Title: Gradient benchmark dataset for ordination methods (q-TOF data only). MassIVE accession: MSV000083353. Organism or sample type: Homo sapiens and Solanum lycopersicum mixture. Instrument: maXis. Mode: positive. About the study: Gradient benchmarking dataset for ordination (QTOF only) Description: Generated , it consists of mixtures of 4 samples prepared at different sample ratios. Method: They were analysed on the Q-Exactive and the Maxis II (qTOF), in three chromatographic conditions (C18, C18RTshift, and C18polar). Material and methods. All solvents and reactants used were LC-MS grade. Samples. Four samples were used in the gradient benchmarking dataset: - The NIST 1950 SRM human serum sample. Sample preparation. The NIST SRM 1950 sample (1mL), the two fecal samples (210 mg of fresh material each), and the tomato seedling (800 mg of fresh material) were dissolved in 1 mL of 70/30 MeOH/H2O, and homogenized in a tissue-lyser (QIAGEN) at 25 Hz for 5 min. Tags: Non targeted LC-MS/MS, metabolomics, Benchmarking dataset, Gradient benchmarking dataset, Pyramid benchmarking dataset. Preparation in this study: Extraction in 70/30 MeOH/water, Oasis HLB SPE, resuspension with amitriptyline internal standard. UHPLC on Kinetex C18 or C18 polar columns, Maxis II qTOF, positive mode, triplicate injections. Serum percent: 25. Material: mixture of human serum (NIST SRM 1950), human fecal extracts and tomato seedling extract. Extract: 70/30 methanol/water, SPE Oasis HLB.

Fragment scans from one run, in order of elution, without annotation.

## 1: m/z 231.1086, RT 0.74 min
# STRONG (> 50 %)
143.0732, 158.0950
# MEDIUM (15–50 %)
118.0636, 130.0636, 154.0649, 156.0794, 168.0802
# WEAK (≤ 15 %)
115.0503, 117.0535, 117.0703, 128.0642, 129.0634, 131.0824, 144.0607, 144.0779, 146.0611, 157.0876, 167.0692, 169.0886, 170.0614, 170.1029, 179.0579, 183.0936, 186.0878, 188.0687, 213.0980, 214.0920

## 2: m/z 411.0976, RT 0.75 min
# STRONG (> 50 %)
179.0334, 287.0544
# MEDIUM (15–50 %)
107.0469, 147.0406, 175.0370, 191.0319, 203.0286, 231.0649, 233.0442, 243.0641, 245.0435, 257.0450, 267.0664
# WEAK (≤ 15 %)
119.0463, 139.0371, 150.9770, 151.0363, 163.0414, 165.0547, 167.0330, 173.0498, 187.0422, 187.0780, 189.0518, 197.0519, 203.0714, 205.0485, 217.0503, 225.0457, 229.0521, 232.0666, 239.0664, 243.0989, 257.0784, 299.0559, 339.2310

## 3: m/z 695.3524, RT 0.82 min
# STRONG (> 50 %)
222.1122, 695.3624
# MEDIUM (15–50 %)
293.1877
# WEAK (≤ 15 %)
123.0496, 165.0533, 174.9653, 189.0549, 216.1237, 221.1121, 223.0976, 223.1234, 231.0720, 236.1267, 257.0430, 287.0521, 294.1890, 457.2324, 500.9872, 513.3066, 531.3318, 622.0268, 678.3171, 693.2888

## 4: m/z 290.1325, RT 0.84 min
# STRONG (> 50 %)
168.1011
# MEDIUM (15–50 %)
105.0324, 150.0896
# WEAK (≤ 15 %)
83.0696, 91.0529, 93.0718, 96.0766, 100.0763, 106.0306, 108.0671, 111.0413, 117.0568, 119.0491, 120.0543, 121.0550, 122.0900, 123.0432, 124.1105, 128.9853, 132.0785, 134.0531, 135.0671, 140.0670, 140.1110, 147.0433, 169.1064, 201.1172, 217.1069, 247.0792, 272.1333

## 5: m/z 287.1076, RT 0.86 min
# STRONG (> 50 %)
168.1016, 172.0870, 243.0857
# MEDIUM (15–50 %)
105.0311, 173.1057, 198.0653, 216.0802, 244.1009
# WEAK (≤ 15 %)
91.0544, 100.0740, 103.0525, 108.0515, 119.0491, 124.1110, 145.0742, 147.0957, 150.0903, 158.0595, 158.0755, 169.1004, 170.0687, 171.0778, 173.0568, 174.1024, 189.1043, 190.0971, 197.0144, 198.1045, 200.0833, 214.1003, 216.1129, 217.0723, 263.9073, 269.1054, 270.0724, 272.1267

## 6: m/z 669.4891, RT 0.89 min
# STRONG (> 50 %)
622.0289
# MEDIUM (15–50 %)
540.0054, 602.0219, 623.0244
# WEAK (≤ 15 %)
287.1155, 331.2177, 475.9970, 477.9933, 562.0295, 582.0274, 603.0176, 621.9664, 624.0463, 625.2310

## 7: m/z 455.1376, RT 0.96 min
# STRONG (> 50 %)
199.0750
# MEDIUM (15–50 %)
107.0481
# WEAK (≤ 15 %)
113.0525, 181.0622, 182.0767, 197.0550, 200.0802, 201.0871, 239.0709, 240.0645, 242.9678, 250.0591, 251.0672, 255.0618, 256.0635, 257.0816, 267.0448, 339.2207, 349.1099, 361.1092

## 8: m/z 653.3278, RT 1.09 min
# STRONG (> 50 %)
653.3333
# WEAK (≤ 15 %)
108.0327, 335.1747, 539.2260, 602.0275, 622.0327

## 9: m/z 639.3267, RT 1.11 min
# STRONG (> 50 %)
222.1117, 602.0229
# MEDIUM (15–50 %)
219.1447, 291.1691, 293.1820, 294.1909, 603.0287, 639.3309
# WEAK (≤ 15 %)
110.0919, 123.0449, 150.0917, 166.0382, 191.1541, 223.1115, 252.9323, 293.1443, 353.0624, 393.9658, 401.2230, 440.2565, 455.9841, 457.2758, 457.9813, 478.0955, 481.2833, 513.2913, 518.0143, 520.0010, 521.9845, 540.0059, 582.0161, 600.1799, 603.3012, 621.3226, 637.2739

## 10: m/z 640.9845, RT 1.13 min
# STRONG (> 50 %)
222.1122, 602.0247
# MEDIUM (15–50 %)
219.1494, 223.1152, 293.1840, 603.0262, 639.3372
# WEAK (≤ 15 %)
110.0981, 147.0451, 150.0840, 191.1500, 220.1528, 258.1990, 287.9496, 291.1655, 292.1702, 294.1895, 401.2007, 402.2110, 439.2687, 455.9930, 457.2803, 458.2847, 512.2780, 518.0120, 538.0045, 540.0065, 541.9947, 562.0125, 582.0090, 603.3154, 617.9575, 621.3328, 622.0319, 622.3364, 637.9714

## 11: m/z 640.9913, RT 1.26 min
# STRONG (> 50 %)
602.0244
# MEDIUM (15–50 %)
222.1107
# WEAK (≤ 15 %)
223.1081, 271.9439, 285.9667, 291.1768, 293.1845, 375.6520, 393.9726, 455.9739, 479.9864, 517.9991, 519.0153, 540.0060, 560.9762, 561.9990, 582.0184, 583.0375, 601.9534, 603.0253, 619.9658, 637.9707

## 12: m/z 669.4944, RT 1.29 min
# STRONG (> 50 %)
622.0289
# MEDIUM (15–50 %)
540.0087, 602.0168
# WEAK (≤ 15 %)
120.0042, 159.0772, 340.2287, 353.9500, 371.9664, 385.0344, 393.9711, 477.9799, 541.0166, 562.0107, 582.0192, 623.0225

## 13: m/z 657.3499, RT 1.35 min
# STRONG (> 50 %)
381.6000, 535.1877, 602.0336

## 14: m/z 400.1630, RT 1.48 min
# STRONG (> 50 %)
221.1062
# MEDIUM (15–50 %)
115.9587, 133.9692, 222.1106, 393.9632
# WEAK (≤ 15 %)
113.9633, 116.9727, 117.9586, 131.9726, 151.9810, 204.9710, 211.9072, 228.9195, 229.9238, 243.9331, 247.1225, 247.9346, 265.9454, 269.9370, 285.9503, 309.9615, 311.9391, 313.9433, 331.9554, 332.9409, 337.2028, 339.2172, 351.9642, 353.9695, 373.9734, 375.9654, 389.9858, 395.9787, 397.9619

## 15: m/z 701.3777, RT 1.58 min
# STRONG (> 50 %)
644.0073
# MEDIUM (15–50 %)
163.0369, 320.9940, 341.0001, 540.0133, 566.9971, 602.0183, 645.0089, 679.9673

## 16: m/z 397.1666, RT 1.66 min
# STRONG (> 50 %)
190.0871, 351.1692
# MEDIUM (15–50 %)
118.0663, 221.1078, 352.1655
# WEAK (≤ 15 %)
91.0537, 113.9645, 115.9609, 117.0682, 131.0694, 131.9712, 133.9677, 144.0795, 146.0985, 151.9780, 164.0744, 182.0485, 191.0722, 191.0929, 194.0468, 211.0403, 235.1098, 247.9269, 248.1007, 266.1129, 269.1314, 269.9318, 287.9441, 332.9320, 337.2046, 339.2046, 351.9523, 353.1718, 371.9624, 373.9732, 393.9699

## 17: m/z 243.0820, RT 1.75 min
# STRONG (> 50 %)
172.0867, 198.0653, 216.0762
# MEDIUM (15–50 %)
145.0749, 170.0691
# WEAK (≤ 15 %)
102.0447, 103.0538, 116.0479, 118.0624, 130.0640, 133.1097, 145.0502, 146.0819, 155.0478, 157.0609, 171.0699, 173.0870, 174.0966, 181.0469, 183.0412, 187.0791, 197.0781, 199.0385, 199.0701, 200.0821, 201.0571, 201.0852, 217.0783, 218.0903

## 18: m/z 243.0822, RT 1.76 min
# STRONG (> 50 %)
172.0865, 198.0649, 216.0762
# MEDIUM (15–50 %)
145.0746, 170.0711
# WEAK (≤ 15 %)
91.0512, 103.0520, 116.0316, 117.0563, 118.0632, 119.0683, 120.0787, 128.0478, 130.0634, 131.0629, 146.0773, 155.0485, 157.0683, 158.0669, 168.0525, 170.0268, 171.0468, 171.0736, 173.0893, 174.0909, 182.0654, 183.0452, 190.0962, 191.0973, 199.0683, 200.0818, 201.0884, 217.0785, 225.0778, 226.0551, 227.0324

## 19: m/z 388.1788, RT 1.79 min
# STRONG (> 50 %)
133.0631, 191.0683
# MEDIUM (15–50 %)
311.1290, 353.1523
# WEAK (≤ 15 %)
86.0843, 105.0665, 124.9918, 133.9670, 145.0656, 149.0562, 151.0307, 173.0592, 179.0717, 189.0468, 189.0926, 191.0436, 192.0748, 208.0985, 209.9822, 215.0657, 221.0866, 233.0876, 243.0589, 243.0955, 260.1657, 315.0102, 370.1963, 371.1594

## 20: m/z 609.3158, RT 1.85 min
# STRONG (> 50 %)
222.1127
# WEAK (≤ 15 %)
120.0801, 123.0428, 135.0903, 136.0744, 163.0389, 164.0680, 165.0528, 207.1464, 221.1301, 223.0840, 223.1161, 233.1658, 293.1867, 294.1911, 303.0857, 371.1930, 372.1955, 388.1917, 427.2718, 446.1252, 591.3184, 592.3107, 593.3356

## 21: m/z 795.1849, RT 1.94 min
# STRONG (> 50 %)
263.1394
# MEDIUM (15–50 %)
110.0696, 264.1445, 310.1396, 729.9338
# WEAK (≤ 15 %)
111.0727, 120.0791, 183.0758, 185.0936, 209.1012, 213.0805, 235.1205, 238.1511, 240.0963, 283.1398, 311.1355, 312.1400, 350.1492, 382.1832, 400.1906, 415.2087, 443.2012, 464.2178, 492.2198, 527.7450, 540.0074, 580.2573, 602.0303, 622.0317, 634.2996, 655.2870, 705.3339, 709.9297, 711.9257, 792.3424, 793.3397

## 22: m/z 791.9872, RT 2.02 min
# STRONG (> 50 %)
110.0693, 263.1389
# MEDIUM (15–50 %)
155.0807, 264.1382, 310.1399, 311.1341, 492.2231
# WEAK (≤ 15 %)
115.0867, 127.0822, 136.0727, 185.0981, 209.1048, 213.0885, 240.0967, 263.0869, 283.1400, 322.1529, 352.1258, 372.1662, 381.2158, 382.1774, 395.1684, 400.1919, 421.1772, 421.6949, 443.2027, 444.2124, 464.2166, 518.7424, 527.7415, 528.2429, 580.2606, 634.3072, 655.2776, 705.3307, 709.9216

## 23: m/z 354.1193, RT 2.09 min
# STRONG (> 50 %)
210.0377, 253.0791
# MEDIUM (15–50 %)
211.0402, 221.1059, 279.0943
# WEAK (≤ 15 %)
112.1124, 155.0053, 159.0238, 177.0580, 196.0885, 209.0279, 209.9968, 212.0361, 212.9998, 219.0931, 222.1098, 227.0648, 238.0430, 247.1210, 247.9345, 254.0806, 255.0741, 280.0948, 281.1107, 282.0892, 310.1338, 324.2289

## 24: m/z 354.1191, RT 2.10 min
# STRONG (> 50 %)
210.0364, 221.1060, 253.0788
# MEDIUM (15–50 %)
211.0376
# WEAK (≤ 15 %)
122.0675, 129.0633, 183.0227, 183.0908, 196.0963, 207.0902, 209.0292, 212.0356, 222.1130, 228.0444, 247.1202, 248.1251, 254.0817, 255.0752, 279.0951, 280.1005, 281.0935

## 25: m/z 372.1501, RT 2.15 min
# STRONG (> 50 %)
148.0501, 176.0810
# MEDIUM (15–50 %)
148.0866
# WEAK (≤ 15 %)
119.0586, 121.0764, 133.0747, 149.0512, 157.0009, 177.0851, 209.0846, 212.9125, 219.1243, 237.1134, 247.9356, 270.0014, 309.9571, 353.9501, 355.9497, 372.1540

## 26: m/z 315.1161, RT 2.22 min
# STRONG (> 50 %)
107.0479, 133.0630, 149.0590
# MEDIUM (15–50 %)
121.0654, 123.0435, 145.0651, 161.0601, 264.0756
# WEAK (≤ 15 %)
91.0504, 103.0529, 105.0683, 117.0654, 122.0659, 124.0494, 134.0670, 141.0690, 146.0657, 147.0412, 150.0611, 151.0411, 159.0770, 162.0587, 163.0396, 165.0527, 175.0755, 177.0555, 190.0654, 215.0878, 233.0913, 235.0633, 247.0846, 251.1045, 261.0852, 265.0784, 279.0947, 280.1166

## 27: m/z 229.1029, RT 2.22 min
# STRONG (> 50 %)
186.1010
# MEDIUM (15–50 %)
159.0893, 171.0777, 187.1060, 201.1140
# WEAK (≤ 15 %)
107.0473, 109.0589, 117.9365, 118.0666, 132.0780, 135.9437, 136.9521, 157.0785, 160.0975, 167.0233, 170.0708, 173.0629, 174.1036, 175.0861, 185.0743, 188.0786, 214.0810, 221.9858

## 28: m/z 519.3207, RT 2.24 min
# STRONG (> 50 %)
187.1475, 191.1449, 201.1630
# MEDIUM (15–50 %)
107.0828, 119.0838, 121.1003, 133.1005, 147.1169, 161.1273, 163.1475, 173.1324, 175.1495, 185.1326, 189.1286, 189.1633, 203.1404, 235.1362, 337.2534, 391.3009, 409.3088, 437.3065
# WEAK (≤ 15 %)
135.1201, 145.1016, 147.0780, 171.1161, 183.1148, 199.1475, 201.1223, 202.1641, 205.1535, 217.1566, 219.1729, 237.1490, 410.3112, 455.3221, 516.7921

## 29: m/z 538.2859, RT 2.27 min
# STRONG (> 50 %)
538.2938
# MEDIUM (15–50 %)
177.1120
# WEAK (≤ 15 %)
89.0568, 131.0494, 132.9309, 133.0866, 137.0583, 159.0905, 169.0874, 176.0685, 178.1158, 207.0537, 222.1138, 222.1450, 226.1245, 247.0732, 251.0789, 269.1277, 271.9300, 279.1003, 331.1903, 394.2223, 410.1695, 419.2266, 437.2372, 464.2363, 535.2943, 535.7932

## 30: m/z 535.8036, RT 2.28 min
# STRONG (> 50 %)
133.0836, 177.1143, 227.1198, 251.0739
# MEDIUM (15–50 %)
117.0920, 120.0794, 123.0405, 124.0767, 142.0786, 160.1179, 174.0707, 196.0891, 201.0927, 206.1023, 221.1386, 231.0392, 277.0909, 283.1758, 337.1984, 378.0091, 379.2083, 435.2602, 459.0278, 481.2750, 485.2971, 533.2251

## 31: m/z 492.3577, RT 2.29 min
# STRONG (> 50 %)
474.3568
# MEDIUM (15–50 %)
475.3597
# WEAK (≤ 15 %)
128.0686, 129.0731, 140.1049, 156.1014, 158.1175, 161.1329, 281.2271, 299.2384, 476.3617

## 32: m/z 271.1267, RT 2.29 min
# STRONG (> 50 %)
107.0486, 179.0846, 207.0803, 225.0904
# MEDIUM (15–50 %)
131.0492, 178.0768, 181.0625, 182.0716, 208.0831, 210.0678, 211.0768, 212.0848
# WEAK (≤ 15 %)
103.0507, 105.0710, 116.0612, 120.0568, 121.0236, 121.0602, 132.0587, 141.0643, 144.0485, 154.0790, 157.0620, 159.0802, 165.0662, 167.0816, 169.0668, 177.0641, 183.0789, 190.0737, 194.0765, 195.0871, 209.0892, 226.0929, 238.1056, 253.1167

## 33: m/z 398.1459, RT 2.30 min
# STRONG (> 50 %)
253.0791
# MEDIUM (15–50 %)
221.1069, 279.0932
# WEAK (≤ 15 %)
115.9575, 133.9694, 146.0781, 172.0955, 173.0959, 210.0362, 211.0403, 219.0934, 220.0993, 222.1113, 228.0495, 235.0855, 243.9381, 247.1207, 247.9268, 248.1235, 254.0813, 255.0809, 269.9360, 280.0969, 281.0934, 311.9435, 313.9457, 323.0900, 325.0428, 331.9490, 337.1978, 339.2237, 355.9566, 371.9721, 373.9681, 393.9691, 395.9664

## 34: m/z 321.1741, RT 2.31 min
# STRONG (> 50 %)
108.0790, 136.0742, 150.0911
# MEDIUM (15–50 %)
126.0908, 168.1005, 178.0846, 196.0974
# WEAK (≤ 15 %)
98.0899, 109.0829, 120.0840, 122.0954, 123.0437, 127.0937, 134.0925, 137.0779, 151.0945, 159.0577, 160.0763, 161.0146, 166.0844, 169.1035, 179.0879, 180.0969, 189.0051, 194.1200, 214.0847, 227.1137, 228.0448, 228.0994, 233.1667, 234.1694, 261.1594, 275.1714, 276.1747, 285.1614, 303.1726

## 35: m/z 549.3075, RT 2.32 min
# STRONG (> 50 %)
133.0852, 177.1114
# MEDIUM (15–50 %)
89.0569, 134.0879
# WEAK (≤ 15 %)
102.0616, 124.0830, 131.0629, 150.0889, 166.0821, 168.1038, 178.0880, 178.1134, 199.0978, 221.1383, 229.0508, 239.1452, 245.0522, 261.1329, 283.1785, 287.1234, 309.1870, 321.1814, 323.1261, 331.1690, 339.2186, 349.1882, 375.1927, 391.2002, 397.2404, 481.2560, 494.0005, 525.2662

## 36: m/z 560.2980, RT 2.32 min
# STRONG (> 50 %)
133.0834, 177.1138
# MEDIUM (15–50 %)
131.0697, 144.0762, 151.0736, 175.0927, 188.1021, 189.1030, 199.0936, 221.1065, 221.1352, 229.0490, 284.1215, 323.0260, 331.1694, 377.1398, 557.3048, 557.8074, 558.3090, 558.3892
# WEAK (≤ 15 %)
180.1004, 207.1071, 223.0929, 309.1832, 387.0704

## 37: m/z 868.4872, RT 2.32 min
# STRONG (> 50 %)
866.4894
# MEDIUM (15–50 %)
129.0511, 229.0470, 253.1976, 303.1653, 377.1454, 378.1400, 396.3349, 474.3626, 644.0184, 850.5298
# WEAK (≤ 15 %)
114.0927, 128.0544, 133.0698, 163.0347, 163.0617, 170.0038, 185.1019, 211.1461, 239.0940, 325.1001, 334.0807, 339.0024, 367.1095, 401.0973, 431.0630, 501.1190, 593.1939, 866.9464

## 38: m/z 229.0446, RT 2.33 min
# STRONG (> 50 %)
157.0637
# MEDIUM (15–50 %)
128.0604, 129.0680, 139.0524, 184.0513, 185.0589
# WEAK (≤ 15 %)
103.0521, 115.0525, 127.0531, 130.0732, 131.0487, 140.0565, 144.0595, 145.0624, 155.0585, 156.0601, 158.0670, 167.0488, 168.0560, 169.0594, 171.0422, 172.0506, 173.0577, 183.0424, 186.0620, 195.0560, 200.0468, 201.0509

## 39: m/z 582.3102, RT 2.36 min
# STRONG (> 50 %)
133.0847, 177.1132, 558.0200, 579.3160, 579.8162
# MEDIUM (15–50 %)
89.0589, 144.0749, 147.0429, 166.0921, 221.1414, 283.1735, 303.1261, 481.2601, 523.2802, 525.2831, 579.4075, 580.3253, 580.4072
# WEAK (≤ 15 %)
134.0877, 175.0977, 178.1165, 287.1453, 391.1931, 435.2144, 455.9748

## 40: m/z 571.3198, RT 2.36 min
# STRONG (> 50 %)
133.0852, 177.1108
# MEDIUM (15–50 %)
89.0556, 221.1404
# WEAK (≤ 15 %)
87.0445, 90.0585, 134.0881, 137.0572, 155.1014, 161.1140, 166.0921, 175.0953, 178.1091, 179.1175, 199.0947, 222.1393, 243.1191, 265.1583, 283.1773, 309.1867, 331.1723, 391.1924, 392.1985, 419.2236, 435.2154, 437.2345, 479.2484, 507.2865, 551.3126, 569.3286
